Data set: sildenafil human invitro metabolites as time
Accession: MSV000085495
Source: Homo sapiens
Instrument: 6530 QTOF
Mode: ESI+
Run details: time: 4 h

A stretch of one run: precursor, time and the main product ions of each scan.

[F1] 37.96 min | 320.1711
<pre>
100.0500 / 100
101.0142 / 14
101.0424 / 23
109.0282 / 33
114.9176 / 11
121.0991 / 17
126.0587 / 25
145.1017 / 20
149.0229 / 11
160.1181 / 12
174.9665 / 16
217.0495 / 14
267.0811 / 12
304.9953 / 11
</pre>

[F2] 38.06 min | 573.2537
<pre>
187.0714 / 4
200.9660 / 3
245.1147 / 3
271.1129 / 9
295.2025 / 4
299.1059 / 2
321.2047 / 3
343.1347 / 31
344.1384 / 4
366.1513 / 3
379.1622 / 3
501.2310 / 18
503.2214 / 2
573.2517 / 100
</pre>

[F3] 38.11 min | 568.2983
<pre>
100.0473 / 100
101.0523 / 11
104.1052 / 4
119.0839 / 5
149.0964 / 3
159.9956 / 19
160.0763 / 4
160.1445 / 4
174.9336 / 3
178.0985 / 3
191.1746 / 3
203.0550 / 3
268.1039 / 3
271.1880 / 3
</pre>

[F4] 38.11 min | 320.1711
<pre>
100.0480 / 91
101.0899 / 12
101.9438 / 15
105.0813 / 11
117.0055 / 12
125.0607 / 100
130.8923 / 28
131.8826 / 44
133.0213 / 38
154.9649 / 30
158.9028 / 15
180.8903 / 11
184.8977 / 35
202.9098 / 35
</pre>

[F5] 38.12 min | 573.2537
<pre>
113.0543 / 7
169.0725 / 4
192.9449 / 4
197.0433 / 5
236.9311 / 4
251.1428 / 8
287.0530 / 4
289.1193 / 5
341.1527 / 4
343.1363 / 21
413.1782 / 10
501.2289 / 7
502.2331 / 4
573.2513 / 100
</pre>

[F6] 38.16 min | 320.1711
<pre>
100.0467 / 100
101.9664 / 30
102.9490 / 26
119.0820 / 18
121.0264 / 19
125.0578 / 25
144.0824 / 19
146.0454 / 18
153.0026 / 13
154.9722 / 19
157.1019 / 19
167.0824 / 21
186.9109 / 17
202.9718 / 29
</pre>

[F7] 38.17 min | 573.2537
<pre>
115.0699 / 11
153.0854 / 6
161.0899 / 6
188.1252 / 5
233.0968 / 5
236.0549 / 5
239.0876 / 9
253.0996 / 9
343.1404 / 36
344.1383 / 5
501.2225 / 10
502.2091 / 8
533.3768 / 4
573.2526 / 100
</pre>

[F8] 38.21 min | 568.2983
<pre>
100.0468 / 100
100.1099 / 6
101.0496 / 12
121.0954 / 11
143.0725 / 9
224.1773 / 5
239.1064 / 4
283.9266 / 4
299.2378 / 4
323.2676 / 3
342.8172 / 3
350.2025 / 4
373.1964 / 4
466.3126 / 3
</pre>

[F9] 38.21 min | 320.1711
<pre>
100.0491 / 43
100.9862 / 45
125.0641 / 54
134.8934 / 41
146.9275 / 25
148.8611 / 28
150.0224 / 56
154.0930 / 57
157.0958 / 39
198.1414 / 24
202.9062 / 100
220.9222 / 52
244.8721 / 36
257.1536 / 45
</pre>

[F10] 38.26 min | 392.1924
<pre>
100.0368 / 21
107.0494 / 39
123.0083 / 22
140.9055 / 100
141.8785 / 18
149.0118 / 42
170.9101 / 12
175.1151 / 12
204.9847 / 24
240.8543 / 29
259.1560 / 33
288.8971 / 14
291.2054 / 35
315.1358 / 24
</pre>

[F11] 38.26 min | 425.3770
<pre>
100.0594 / 34
107.0865 / 100
113.0203 / 41
123.1166 / 40
135.1165 / 26
137.1309 / 53
145.1036 / 52
149.1293 / 33
159.1200 / 34
175.1357 / 37
187.1458 / 36
254.8310 / 40
265.1442 / 46
279.1285 / 38
</pre>

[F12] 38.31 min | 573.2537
<pre>
137.1328 / 9
155.0870 / 7
174.9377 / 8
253.1079 / 9
277.1671 / 12
332.8408 / 7
343.1333 / 39
344.1215 / 7
355.1078 / 7
384.3131 / 7
387.8849 / 7
501.2211 / 22
571.1824 / 7
573.2502 / 100
</pre>

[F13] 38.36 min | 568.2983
<pre>
100.0465 / 100
125.0591 / 17
147.0670 / 5
225.1531 / 10
229.2018 / 11
230.8851 / 7
231.0260 / 8
253.1427 / 10
273.1895 / 6
350.0933 / 6
350.9779 / 8
382.9921 / 13
421.7090 / 7
485.4967 / 5
</pre>

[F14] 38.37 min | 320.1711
<pre>
100.0482 / 100
101.0464 / 32
130.8638 / 19
130.8972 / 8
148.8375 / 20
156.9074 / 42
158.9071 / 36
167.0157 / 5
172.9384 / 29
184.9208 / 7
191.0667 / 23
198.8301 / 13
202.9101 / 18
220.9056 / 34
</pre>

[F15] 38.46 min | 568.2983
<pre>
100.0485 / 100
101.0457 / 9
117.0802 / 19
125.0257 / 21
133.1050 / 7
141.0664 / 8
197.1257 / 11
239.0516 / 15
257.8199 / 6
303.2565 / 5
342.7383 / 8
400.7864 / 10
469.3914 / 6
491.0449 / 6
</pre>

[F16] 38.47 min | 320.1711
<pre>
100.0516 / 32
109.9886 / 11
124.0766 / 19
128.9445 / 27
158.0667 / 28
168.9216 / 29
176.9886 / 17
177.8717 / 13
188.9080 / 17
202.9047 / 100
220.9162 / 23
223.8197 / 26
256.8290 / 16
284.8274 / 28
</pre>

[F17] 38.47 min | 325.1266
<pre>
106.9621 / 31
129.0658 / 26
131.0143 / 27
140.9513 / 48
146.9286 / 10
150.9459 / 78
159.8955 / 17
180.0225 / 31
180.9435 / 24
202.9110 / 65
220.9131 / 100
244.8639 / 12
248.8726 / 20
282.9024 / 12
</pre>

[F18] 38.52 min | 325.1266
<pre>
130.0345 / 12
132.9167 / 18
152.9748 / 12
162.8960 / 13
167.0386 / 22
174.8927 / 22
184.9152 / 11
192.8460 / 29
192.8866 / 25
202.9088 / 100
204.9037 / 12
215.8417 / 10
220.9192 / 52
222.0972 / 26
</pre>

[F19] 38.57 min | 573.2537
<pre>
103.9111 / 7
114.9789 / 10
218.1550 / 6
227.0709 / 26
228.9312 / 24
236.2625 / 5
315.0728 / 6
358.8419 / 19
372.8620 / 12
378.8559 / 18
501.1991 / 12
502.2185 / 6
538.2295 / 6
573.2470 / 100
</pre>

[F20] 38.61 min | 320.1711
<pre>
100.0474 / 100
101.0460 / 31
118.9171 / 23
133.9498 / 19
133.9783 / 14
140.9107 / 15
140.9418 / 19
145.0124 / 12
152.9453 / 29
184.8924 / 13
201.0064 / 14
202.9061 / 24
215.0987 / 27
220.9010 / 42
</pre>

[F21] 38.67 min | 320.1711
<pre>
100.0482 / 67
116.0096 / 25
125.0549 / 62
128.9535 / 28
140.9569 / 27
152.9454 / 34
169.9035 / 67
176.8906 / 40
202.9120 / 100
204.9116 / 38
214.8581 / 34
220.9090 / 31
224.8803 / 29
256.8173 / 34
</pre>

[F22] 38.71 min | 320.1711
<pre>
101.0476 / 58
132.8692 / 38
155.0299 / 18
155.0559 / 11
158.9285 / 41
160.9561 / 38
168.8988 / 59
182.8994 / 17
184.9299 / 22
186.9062 / 14
188.8886 / 11
202.9085 / 100
212.8559 / 26
256.8218 / 22
</pre>

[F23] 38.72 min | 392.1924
<pre>
109.0605 / 87
134.9514 / 79
150.9135 / 95
157.8908 / 58
176.8816 / 92
182.8432 / 100
194.9274 / 68
228.0360 / 95
230.9063 / 38
232.9019 / 76
240.8444 / 47
262.7865 / 83
274.8415 / 38
347.9694 / 43
</pre>

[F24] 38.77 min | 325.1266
<pre>
106.9755 / 22
128.9347 / 26
132.9658 / 30
140.9129 / 46
144.9180 / 72
152.9101 / 20
163.0763 / 15
170.8645 / 16
184.8953 / 32
186.9089 / 19
199.8604 / 33
202.9083 / 100
216.8679 / 39
224.9229 / 21
</pre>

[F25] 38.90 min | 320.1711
<pre>
113.8673 / 29
118.9727 / 20
128.8720 / 78
129.0626 / 28
143.0229 / 35
171.9269 / 20
181.1128 / 19
182.9226 / 25
184.9027 / 26
186.9115 / 30
202.9034 / 100
202.9659 / 19
216.8674 / 43
220.9122 / 50
</pre>

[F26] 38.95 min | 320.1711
<pre>
125.0613 / 25
136.9291 / 23
148.9222 / 6
161.0619 / 3
162.0505 / 9
162.1108 / 3
184.8938 / 26
202.9095 / 100
203.0802 / 6
215.8585 / 5
215.8885 / 4
258.8579 / 5
262.1100 / 4
268.8208 / 12
</pre>

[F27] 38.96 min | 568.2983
<pre>
100.0500 / 27
101.0514 / 100
300.2650 / 8
312.8373 / 17
327.7452 / 9
344.9238 / 10
358.8525 / 13
360.9579 / 6
394.8904 / 10
442.8593 / 12
471.1369 / 7
513.9865 / 6
563.1305 / 8
565.9766 / 7
</pre>

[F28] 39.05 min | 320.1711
<pre>
100.0437 / 18
118.0767 / 9
137.0690 / 18
140.9579 / 21
143.0058 / 11
143.0346 / 6
144.9156 / 16
159.8965 / 14
161.0179 / 13
166.9812 / 12
174.8717 / 21
197.8572 / 11
202.9070 / 100
272.9353 / 7
</pre>

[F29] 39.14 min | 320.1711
<pre>
100.0489 / 22
134.9102 / 73
136.9331 / 8
152.8994 / 10
154.8638 / 9
158.8925 / 25
158.9491 / 8
161.8927 / 33
202.9084 / 100
210.8833 / 30
216.9668 / 26
220.9264 / 29
264.8568 / 31
316.1012 / 9
</pre>

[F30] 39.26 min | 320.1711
<pre>
100.0492 / 10
100.9261 / 26
120.9511 / 47
130.0067 / 30
130.0399 / 8
136.0902 / 7
140.9103 / 30
176.9345 / 8
180.9189 / 9
186.9042 / 14
202.9054 / 100
216.9313 / 10
220.9249 / 45
244.8851 / 31
</pre>
